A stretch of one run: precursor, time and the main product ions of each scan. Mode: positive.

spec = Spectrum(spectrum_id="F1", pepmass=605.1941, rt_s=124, msms=[(299.067, 71), (301.061, 13), (317.076, 95), (318.075, 23), (335.090, 32), (336.089, 14), (344.107, 30), (345.076, 97), (346.077, 27), (347.094, 13), (363.086, 100), (364.086, 14), (378.045, 16), (469.015, 13), (472.673, 19), (517.628, 19), (556.287, 14), (559.181, 36)])

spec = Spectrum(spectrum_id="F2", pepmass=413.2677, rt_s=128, msms=[(102.058, 17), (152.859, 13), (156.089, 14), (189.021, 13), (213.123, 100), (214.127, 27), (215.128, 16), (216.096, 15), (236.901, 13), (258.041, 15), (292.991, 14), (303.001, 15), (318.948, 16), (344.032, 16), (355.143, 16), (388.287, 20), (392.258, 16), (413.262, 24)])

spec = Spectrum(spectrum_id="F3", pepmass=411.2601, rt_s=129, msms=[(142.015, 6), (173.969, 7), (177.067, 7), (186.917, 7), (193.914, 7), (203.117, 7), (213.122, 100), (214.126, 14), (236.068, 7), (239.241, 7), (244.137, 7), (312.192, 8), (334.181, 8), (341.232, 9), (359.244, 11), (369.209, 7), (374.124, 9), (409.172, 8)])

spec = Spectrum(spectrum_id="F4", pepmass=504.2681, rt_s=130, msms=[(127.083, 9), (143.078, 11), (155.077, 15), (171.071, 18), (214.115, 13), (242.114, 21), (299.065, 10), (333.934, 10), (384.063, 10), (400.786, 10), (445.189, 9), (471.229, 10), (473.075, 10), (483.250, 12), (493.263, 11), (497.600, 10), (502.696, 10), (504.265, 100)])

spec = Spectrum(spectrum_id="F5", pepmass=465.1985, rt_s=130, msms=[(120.082, 13), (130.052, 14), (137.078, 11), (147.071, 21), (148.057, 11), (171.080, 13), (315.997, 13), (318.127, 20), (360.164, 13), (377.434, 12), (400.121, 11), (401.188, 12), (403.468, 14), (407.013, 13), (432.176, 16), (445.706, 12), (462.705, 12), (465.195, 100)])

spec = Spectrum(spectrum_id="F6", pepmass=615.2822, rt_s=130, msms=[(98.060, 13), (129.101, 13), (136.009, 12), (168.005, 12), (181.097, 19), (196.110, 11), (205.092, 11), (209.095, 16), (222.126, 12), (240.130, 17), (247.109, 37), (251.103, 11), (365.973, 12), (369.173, 12), (497.231, 12), (529.711, 11), (610.529, 11), (615.276, 100)])

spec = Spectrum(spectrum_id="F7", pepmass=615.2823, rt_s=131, msms=[(129.102, 14), (153.100, 7), (181.098, 10), (182.100, 9), (195.110, 6), (209.094, 7), (222.123, 11), (226.118, 6), (240.136, 14), (241.128, 6), (247.114, 42), (248.112, 13), (333.150, 10), (351.169, 7), (369.179, 8), (557.536, 7), (613.330, 7), (615.279, 100)])

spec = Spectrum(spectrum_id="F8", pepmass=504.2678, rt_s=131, msms=[(143.080, 16), (155.084, 11), (157.108, 11), (171.075, 18), (188.100, 22), (200.099, 10), (213.118, 10), (214.115, 10), (242.113, 10), (255.109, 11), (300.116, 10), (365.071, 11), (390.702, 11), (403.192, 10), (409.337, 10), (460.721, 10), (498.246, 11), (504.266, 100)])

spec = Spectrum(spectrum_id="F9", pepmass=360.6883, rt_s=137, msms=[(110.070, 13), (116.069, 21), (129.106, 13), (159.108, 11), (166.058, 12), (176.119, 20), (208.068, 12), (209.059, 12), (216.948, 12), (244.138, 10), (254.061, 11), (270.916, 11), (276.990, 14), (289.162, 26), (337.811, 11), (350.116, 14), (351.678, 20), (360.686, 100)])

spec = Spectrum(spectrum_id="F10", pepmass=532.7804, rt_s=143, msms=[(127.086, 12), (155.079, 14), (195.108, 4), (242.112, 15), (255.145, 6), (299.131, 6), (313.015, 4), (313.188, 8), (327.168, 5), (380.191, 4), (395.156, 5), (418.106, 5), (433.211, 5), (446.677, 5), (496.257, 6), (529.744, 6), (530.758, 7), (532.776, 100)])

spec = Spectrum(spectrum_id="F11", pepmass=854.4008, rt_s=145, msms=[(190.081, 24), (244.086, 15), (255.147, 18), (287.130, 23), (288.138, 25), (312.167, 15), (325.182, 19), (420.200, 17), (512.234, 18), (513.242, 17), (553.226, 16), (569.278, 33), (571.271, 15), (617.245, 15), (644.002, 46), (645.993, 16), (673.050, 16), (854.398, 100)])

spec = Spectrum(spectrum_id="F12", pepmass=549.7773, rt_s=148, msms=[(141.066, 21), (143.080, 23), (159.077, 45), (171.076, 18), (187.070, 100), (244.161, 44), (258.111, 23), (273.116, 18), (301.186, 23), (349.200, 21), (350.195, 15), (384.149, 26), (402.163, 24), (412.234, 17), (414.236, 77), (415.243, 25), (456.746, 21), (541.768, 17)])

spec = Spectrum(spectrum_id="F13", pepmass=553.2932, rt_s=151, msms=[(101.072, 17), (129.103, 31), (268.123, 27), (285.117, 15), (312.170, 33), (334.672, 16), (342.174, 28), (343.174, 16), (382.699, 16), (433.186, 16), (472.387, 18), (475.240, 27), (477.331, 15), (497.280, 18), (510.227, 24), (510.270, 17), (529.702, 15), (553.289, 100)])

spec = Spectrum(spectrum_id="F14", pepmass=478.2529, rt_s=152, msms=[(127.085, 23), (143.084, 20), (147.075, 60), (171.075, 21), (173.081, 19), (187.108, 36), (218.109, 20), (242.116, 42), (256.165, 22), (313.145, 20), (357.175, 31), (370.698, 27), (405.216, 28), (433.724, 33), (459.214, 27), (460.225, 22), (469.246, 32), (478.249, 100)])

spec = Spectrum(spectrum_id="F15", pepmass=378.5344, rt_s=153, msms=[(127.081, 80), (134.068, 55), (155.078, 74), (166.064, 56), (171.060, 56), (205.067, 53), (234.113, 51), (255.147, 53), (266.109, 87), (267.101, 55), (310.271, 68), (335.137, 58), (346.116, 59), (358.823, 100), (359.152, 65), (359.825, 54), (361.165, 57), (373.175, 55)])

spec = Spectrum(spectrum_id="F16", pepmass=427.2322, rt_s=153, msms=[(140.082, 17), (143.083, 28), (171.074, 22), (187.071, 8), (247.111, 9), (255.142, 15), (284.187, 9), (312.158, 11), (339.162, 9), (348.123, 11), (363.201, 100), (363.702, 53), (364.201, 15), (372.129, 10), (372.663, 9), (408.332, 9), (412.218, 15), (425.214, 18)])

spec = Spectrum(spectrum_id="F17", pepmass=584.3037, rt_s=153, msms=[(141.108, 18), (143.082, 24), (154.129, 19), (244.126, 37), (301.150, 28), (302.157, 16), (356.194, 16), (414.197, 100), (415.198, 19), (448.214, 17), (518.666, 16), (557.536, 15), (564.773, 17), (566.752, 16), (580.767, 15), (581.713, 15), (582.240, 17), (584.298, 37)])

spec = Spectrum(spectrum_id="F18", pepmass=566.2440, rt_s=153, msms=[(261.123, 13), (287.046, 13), (339.144, 15), (402.196, 13), (416.211, 17), (458.190, 15), (473.201, 13), (477.527, 15), (478.136, 14), (489.138, 17), (515.214, 13), (516.217, 15), (549.236, 14), (549.702, 13), (557.748, 14), (559.173, 14), (564.282, 17), (566.240, 100)])

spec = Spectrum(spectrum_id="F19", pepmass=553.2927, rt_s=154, msms=[(129.102, 23), (157.095, 13), (171.070, 11), (211.109, 10), (249.142, 8), (266.113, 11), (285.156, 21), (312.169, 7), (334.673, 13), (342.172, 18), (343.171, 7), (382.695, 11), (400.778, 8), (475.253, 23), (475.751, 17), (476.253, 11), (497.280, 10), (553.290, 100)])

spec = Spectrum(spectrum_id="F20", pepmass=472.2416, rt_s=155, msms=[(127.085, 4), (143.117, 4), (155.079, 7), (189.085, 8), (205.080, 4), (302.133, 100), (303.138, 17), (472.238, 19)])

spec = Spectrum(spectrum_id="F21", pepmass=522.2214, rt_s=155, msms=[(86.864, 5), (110.077, 5), (120.079, 19), (130.051, 5), (143.080, 21), (148.057, 7), (171.076, 24), (187.069, 4), (205.082, 10), (226.115, 6), (318.129, 100), (319.134, 30), (332.142, 5), (433.116, 4), (466.265, 4), (472.703, 5), (516.220, 5), (522.218, 22)])

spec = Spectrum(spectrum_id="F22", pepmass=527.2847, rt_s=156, msms=[(159.078, 10), (187.106, 43), (195.080, 8), (203.100, 20), (244.130, 20), (294.119, 10), (325.130, 9), (357.173, 100), (359.088, 8), (390.443, 10), (395.200, 11), (408.130, 8), (448.247, 8), (456.187, 9), (489.456, 8), (509.331, 8), (525.736, 11), (527.283, 14)])

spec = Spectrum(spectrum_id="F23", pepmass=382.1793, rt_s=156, msms=[(129.101, 25), (198.043, 20), (217.121, 27), (229.151, 29), (235.117, 27), (237.088, 19), (249.094, 22), (255.147, 25), (265.068, 20), (266.120, 31), (286.103, 25), (295.127, 23), (296.163, 26), (315.149, 22), (316.134, 21), (372.851, 32), (378.868, 33), (382.176, 100)])

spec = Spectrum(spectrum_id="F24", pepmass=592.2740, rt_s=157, msms=[(143.079, 27), (147.076, 18), (171.074, 55), (200.106, 24), (242.113, 56), (243.111, 20), (259.155, 17), (285.156, 26), (295.103, 19), (313.147, 28), (344.169, 17), (349.116, 19), (388.182, 100), (389.221, 21), (434.135, 18), (446.206, 38), (517.233, 29), (592.271, 56)])

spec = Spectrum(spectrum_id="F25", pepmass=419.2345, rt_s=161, msms=[(112.085, 4), (127.083, 6), (143.117, 10), (155.079, 7), (171.112, 6), (175.118, 7), (230.147, 5), (255.144, 11), (334.179, 100), (334.679, 28), (335.183, 10), (335.685, 6), (339.159, 5), (384.207, 4), (396.176, 5), (400.230, 8), (417.170, 5), (419.230, 4)])

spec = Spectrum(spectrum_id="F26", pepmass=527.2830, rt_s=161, msms=[(143.079, 24), (155.081, 16), (187.105, 45), (244.125, 26), (256.087, 16), (268.129, 25), (269.087, 15), (286.139, 21), (298.123, 15), (339.052, 18), (349.428, 15), (357.174, 100), (358.181, 42), (413.252, 14), (430.527, 14), (442.786, 15), (472.231, 16), (527.275, 31)])

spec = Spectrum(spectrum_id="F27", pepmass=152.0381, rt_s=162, msms=[(108.081, 4), (110.008, 7), (110.976, 7), (120.079, 18), (121.093, 10), (125.007, 5), (126.968, 5), (131.999, 6), (134.095, 17), (134.834, 5), (135.061, 5), (135.104, 57), (136.106, 23), (136.929, 5), (150.127, 100)])

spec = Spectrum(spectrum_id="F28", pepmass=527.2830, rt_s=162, msms=[(187.106, 31), (218.952, 11), (251.081, 16), (301.071, 9), (302.042, 10), (340.174, 9), (357.174, 100), (358.175, 20), (359.178, 20), (401.188, 10), (416.703, 12), (422.136, 10), (476.458, 9), (477.170, 12), (488.153, 9), (525.231, 9), (525.551, 10), (527.283, 20)])

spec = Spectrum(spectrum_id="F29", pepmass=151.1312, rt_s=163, msms=[(93.070, 7), (98.963, 7), (98.977, 6), (103.055, 5), (107.045, 7), (110.004, 6), (110.976, 7), (116.971, 6), (117.986, 4), (119.041, 6), (120.077, 5), (132.003, 13), (132.082, 6), (133.022, 8), (134.095, 33), (135.103, 100), (136.107, 21), (151.129, 25)])

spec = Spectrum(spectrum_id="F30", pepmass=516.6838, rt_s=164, msms=[(232.966, 15), (239.090, 15), (295.096, 15), (308.109, 30), (335.150, 14), (336.127, 42), (350.123, 14), (361.173, 16), (364.110, 15), (401.149, 21), (425.660, 21), (426.703, 15), (429.726, 15), (468.162, 15), (476.710, 15), (490.016, 15), (510.729, 16), (516.679, 100)])

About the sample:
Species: Streptococcus vestibularis
Mass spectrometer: maXis
Preparation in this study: Biofilm ethyl acetate extraction, then acetonitrile/methanol; UHPLC Kinetex C18 with maXis qTOF, positive ESI, m/z 100-2000, data-dependent MS/MS.
Material: biofilm extract
Dataset: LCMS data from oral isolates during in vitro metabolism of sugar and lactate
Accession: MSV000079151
